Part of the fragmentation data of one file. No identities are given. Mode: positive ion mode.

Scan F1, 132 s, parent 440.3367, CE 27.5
MZ=69.2052 h=19; MZ=85.0282 h=88; MZ=440.3365 h=100

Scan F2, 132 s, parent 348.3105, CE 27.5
MZ=219.1740 h=34; MZ=256.2634 h=19; MZ=303.1953 h=11; MZ=348.3106 h=100

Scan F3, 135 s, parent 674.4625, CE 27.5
MZ=267.1225 h=100; MZ=323.1845 h=95; MZ=415.1764 h=36; MZ=471.2377 h=28

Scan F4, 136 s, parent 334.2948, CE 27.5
MZ=164.9203 h=100; MZ=334.2937 h=65

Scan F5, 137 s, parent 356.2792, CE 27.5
MZ=227.1284 h=100

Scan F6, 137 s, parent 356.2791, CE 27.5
MZ=274.2730 h=100

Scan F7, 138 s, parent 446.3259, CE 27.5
MZ=85.0282 h=45; MZ=119.0854 h=100; MZ=446.3257 h=44

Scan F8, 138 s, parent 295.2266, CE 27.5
MZ=149.0232 h=55; MZ=179.1429 h=100

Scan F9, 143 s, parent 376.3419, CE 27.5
MZ=376.3419 h=100

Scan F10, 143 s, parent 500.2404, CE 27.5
MZ=359.2212 h=100

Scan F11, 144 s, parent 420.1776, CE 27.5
MZ=279.1584 h=100

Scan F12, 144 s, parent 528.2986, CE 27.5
MZ=69.1852 h=43; MZ=387.2796 h=100

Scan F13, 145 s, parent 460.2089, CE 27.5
MZ=319.1905 h=100

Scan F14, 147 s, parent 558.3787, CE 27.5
MZ=69.0404 h=3; MZ=74.0963 h=100

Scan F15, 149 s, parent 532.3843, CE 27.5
MZ=89.0595 h=77; MZ=107.9666 h=100; MZ=133.0854 h=45

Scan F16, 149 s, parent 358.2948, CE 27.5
MZ=99.0439 h=100; MZ=184.0735 h=25; MZ=358.2946 h=42

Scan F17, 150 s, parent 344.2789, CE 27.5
MZ=85.0284 h=100; MZ=89.0595 h=67

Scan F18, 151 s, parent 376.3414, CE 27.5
MZ=184.0730 h=85; MZ=314.3037 h=31; MZ=376.3422 h=100

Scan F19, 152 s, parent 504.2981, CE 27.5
MZ=184.0731 h=100; MZ=363.2805 h=94

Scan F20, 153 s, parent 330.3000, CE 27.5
MZ=98.9840 h=90; MZ=330.3007 h=100

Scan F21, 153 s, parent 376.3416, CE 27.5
MZ=184.0731 h=84; MZ=314.3056 h=36; MZ=376.3423 h=100

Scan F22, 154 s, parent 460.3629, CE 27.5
MZ=68.9647 h=75; MZ=460.3629 h=100

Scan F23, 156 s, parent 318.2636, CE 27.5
MZ=318.2993 h=100

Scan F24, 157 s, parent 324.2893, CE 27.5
MZ=87.0441 h=100; MZ=101.0596 h=67

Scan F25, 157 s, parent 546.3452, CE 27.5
MZ=68.9156 h=10; MZ=68.9308 h=12; MZ=69.0374 h=11; MZ=86.0962 h=14; MZ=184.0732 h=100; MZ=185.0767 h=41; MZ=186.0776 h=25

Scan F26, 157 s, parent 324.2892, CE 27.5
MZ=68.9351 h=39; MZ=87.0439 h=100

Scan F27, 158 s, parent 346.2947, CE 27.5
MZ=112.0996 h=92; MZ=284.2574 h=100; MZ=346.2939 h=76

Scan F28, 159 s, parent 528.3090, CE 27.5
MZ=387.2899 h=100

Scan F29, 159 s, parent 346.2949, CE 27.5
MZ=244.2634 h=100

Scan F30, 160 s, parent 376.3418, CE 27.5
MZ=184.0732 h=37; MZ=314.3047 h=46; MZ=376.3415 h=100

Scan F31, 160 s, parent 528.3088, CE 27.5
MZ=387.2878 h=100

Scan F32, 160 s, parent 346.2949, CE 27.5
MZ=112.0994 h=100

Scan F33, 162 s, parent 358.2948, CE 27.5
MZ=85.0282 h=28; MZ=98.9837 h=28; MZ=99.0438 h=100; MZ=184.0733 h=26; MZ=358.2942 h=37

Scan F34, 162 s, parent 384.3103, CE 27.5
MZ=85.0283 h=18; MZ=99.0438 h=20; MZ=104.1067 h=20; MZ=184.0730 h=100

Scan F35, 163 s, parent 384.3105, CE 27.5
MZ=85.0283 h=100; MZ=384.3104 h=80

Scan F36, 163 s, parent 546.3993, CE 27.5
MZ=184.0732 h=100; MZ=185.0764 h=42; MZ=186.0778 h=27

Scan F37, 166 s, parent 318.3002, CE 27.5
MZ=197.1892 h=23; MZ=270.2791 h=22; MZ=318.2999 h=100

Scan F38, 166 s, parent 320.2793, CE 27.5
MZ=68.9136 h=49; MZ=320.2787 h=100

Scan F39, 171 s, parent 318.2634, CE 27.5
MZ=197.1900 h=43; MZ=318.2632 h=100

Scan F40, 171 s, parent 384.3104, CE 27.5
MZ=68.9956 h=25; MZ=85.0283 h=100; MZ=184.0728 h=46; MZ=325.2371 h=34; MZ=384.3099 h=59

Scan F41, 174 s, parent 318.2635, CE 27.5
MZ=318.2632 h=100; MZ=318.2981 h=72

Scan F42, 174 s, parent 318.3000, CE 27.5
MZ=68.8776 h=25; MZ=270.2789 h=31; MZ=318.2997 h=100

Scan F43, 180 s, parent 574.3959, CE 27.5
MZ=68.9854 h=38; MZ=72.0807 h=100; MZ=88.0755 h=71; MZ=88.1120 h=94; MZ=89.1072 h=85; MZ=89.1152 h=34; MZ=90.0912 h=81; MZ=133.1008 h=45

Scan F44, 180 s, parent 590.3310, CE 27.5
MZ=60.0446 h=60; MZ=98.3442 h=41; MZ=106.0861 h=100; MZ=133.1012 h=70

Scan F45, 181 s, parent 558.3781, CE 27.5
MZ=74.0963 h=100; MZ=133.1013 h=2

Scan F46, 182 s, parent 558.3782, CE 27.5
MZ=74.0963 h=100

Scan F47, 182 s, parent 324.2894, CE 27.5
MZ=69.0286 h=64; MZ=87.0441 h=100

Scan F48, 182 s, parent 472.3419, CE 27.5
MZ=85.0284 h=74; MZ=472.3418 h=100

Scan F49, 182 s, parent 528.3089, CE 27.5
MZ=387.2893 h=100

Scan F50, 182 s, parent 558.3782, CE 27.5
MZ=74.0963 h=100; MZ=133.1011 h=3

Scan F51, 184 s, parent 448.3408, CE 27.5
MZ=85.0284 h=28; MZ=107.9666 h=100; MZ=192.9444 h=15; MZ=448.3423 h=31

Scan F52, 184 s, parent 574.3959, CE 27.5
MZ=72.0807 h=100; MZ=88.0755 h=70; MZ=88.1120 h=80; MZ=89.1072 h=81; MZ=89.1153 h=26; MZ=90.0912 h=82; MZ=133.1011 h=63

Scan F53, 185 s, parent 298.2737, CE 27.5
MZ=280.2631 h=100

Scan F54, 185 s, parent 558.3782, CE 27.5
MZ=74.0963 h=100

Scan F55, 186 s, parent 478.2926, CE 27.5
MZ=184.0730 h=64; MZ=337.2721 h=100

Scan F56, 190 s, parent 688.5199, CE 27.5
MZ=69.1442 h=84; MZ=89.0595 h=100

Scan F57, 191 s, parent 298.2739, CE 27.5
MZ=280.2631 h=100

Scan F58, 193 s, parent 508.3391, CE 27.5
MZ=98.3451 h=68; MZ=184.0733 h=100

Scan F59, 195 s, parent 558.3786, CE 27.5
MZ=74.0963 h=100

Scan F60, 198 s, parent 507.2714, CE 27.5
MZ=56.3634 h=5; MZ=507.2712 h=100

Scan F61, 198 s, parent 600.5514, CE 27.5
MZ=69.0338 h=19; MZ=69.1110 h=19; MZ=89.0596 h=32; MZ=116.1068 h=100

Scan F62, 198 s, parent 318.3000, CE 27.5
MZ=270.2788 h=25; MZ=318.2983 h=100

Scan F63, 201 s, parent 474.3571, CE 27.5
MZ=68.9098 h=100; MZ=474.3594 h=95

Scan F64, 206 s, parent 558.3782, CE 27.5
MZ=74.0963 h=100

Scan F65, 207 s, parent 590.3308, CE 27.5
MZ=60.0445 h=41; MZ=106.0861 h=56; MZ=133.1011 h=100

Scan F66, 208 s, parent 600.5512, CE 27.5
MZ=68.9937 h=25; MZ=74.0963 h=64; MZ=89.0596 h=47; MZ=116.1068 h=100

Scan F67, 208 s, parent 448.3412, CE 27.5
MZ=85.0284 h=30; MZ=107.9666 h=100; MZ=192.9442 h=16; MZ=448.3439 h=32

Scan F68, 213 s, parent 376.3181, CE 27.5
MZ=376.2271 h=13; MZ=376.3171 h=100; MZ=376.3424 h=13

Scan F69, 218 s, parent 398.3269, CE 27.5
MZ=85.0283 h=100; MZ=104.1069 h=32; MZ=184.0735 h=41; MZ=257.1748 h=22; MZ=398.3288 h=62

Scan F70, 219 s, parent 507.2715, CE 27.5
MZ=56.3635 h=4; MZ=507.2709 h=100

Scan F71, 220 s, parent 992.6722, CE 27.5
MZ=104.1069 h=100; MZ=184.0731 h=97

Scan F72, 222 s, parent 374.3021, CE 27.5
MZ=374.3020 h=100

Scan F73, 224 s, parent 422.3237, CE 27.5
MZ=363.2488 h=100

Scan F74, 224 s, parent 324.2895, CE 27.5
MZ=62.0601 h=85; MZ=87.0440 h=100

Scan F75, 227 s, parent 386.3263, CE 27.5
MZ=69.1466 h=100

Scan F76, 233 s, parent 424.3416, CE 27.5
MZ=85.0283 h=100; MZ=424.3368 h=97

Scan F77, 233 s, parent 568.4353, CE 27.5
MZ=68.9446 h=15; MZ=102.1276 h=100; MZ=184.0732 h=34

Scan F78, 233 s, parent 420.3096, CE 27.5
MZ=164.9203 h=100; MZ=249.8978 h=65

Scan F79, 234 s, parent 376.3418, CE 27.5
MZ=89.0596 h=54; MZ=376.3435 h=100

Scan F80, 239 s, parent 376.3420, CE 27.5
MZ=284.2937 h=18; MZ=376.3461 h=100

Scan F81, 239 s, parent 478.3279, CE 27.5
MZ=86.0962 h=39; MZ=478.3284 h=100

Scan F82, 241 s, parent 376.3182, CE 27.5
MZ=284.2946 h=100

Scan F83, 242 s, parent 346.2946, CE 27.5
MZ=68.9301 h=100; MZ=112.0992 h=96

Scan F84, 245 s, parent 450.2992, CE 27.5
MZ=85.0283 h=100; MZ=394.2370 h=85

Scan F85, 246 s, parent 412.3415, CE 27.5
MZ=59.0606 h=4; MZ=60.0809 h=4; MZ=85.0283 h=3; MZ=86.0963 h=11; MZ=104.1068 h=5; MZ=124.9996 h=3; MZ=184.0731 h=100; MZ=185.0766 h=3; MZ=412.3404 h=3

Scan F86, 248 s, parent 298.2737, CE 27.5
MZ=239.1638 h=100; MZ=298.2734 h=20

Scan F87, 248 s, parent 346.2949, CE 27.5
MZ=298.3092 h=100

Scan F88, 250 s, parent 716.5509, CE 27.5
MZ=89.0596 h=100; MZ=184.0734 h=95

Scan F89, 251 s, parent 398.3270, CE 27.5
MZ=85.0283 h=100; MZ=104.1068 h=26; MZ=149.0232 h=27; MZ=184.0739 h=37; MZ=398.3265 h=66

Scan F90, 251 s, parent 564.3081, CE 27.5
MZ=59.0606 h=98; MZ=60.0557 h=30; MZ=60.0809 h=75; MZ=133.1009 h=27; MZ=184.0732 h=100

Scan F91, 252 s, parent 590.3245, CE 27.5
MZ=68.9613 h=5; MZ=88.0756 h=18; MZ=88.1120 h=100; MZ=102.1274 h=6
